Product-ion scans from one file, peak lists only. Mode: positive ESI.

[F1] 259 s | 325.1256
325.1258(100)

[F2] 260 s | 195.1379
195.1380(100)

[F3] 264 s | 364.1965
364.1965(100)

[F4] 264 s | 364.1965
99.0441(100)  364.1962(14)

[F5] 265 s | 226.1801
226.1801(100)

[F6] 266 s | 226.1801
226.1804(100)

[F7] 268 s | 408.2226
408.2226(100)

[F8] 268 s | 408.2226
99.0441(100)  408.2226(30)

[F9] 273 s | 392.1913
99.0441(100)  392.1897(16)

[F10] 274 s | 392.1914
392.1914(100)

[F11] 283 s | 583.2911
583.2911(100)

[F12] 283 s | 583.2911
523.2697(26)  583.2908(100)
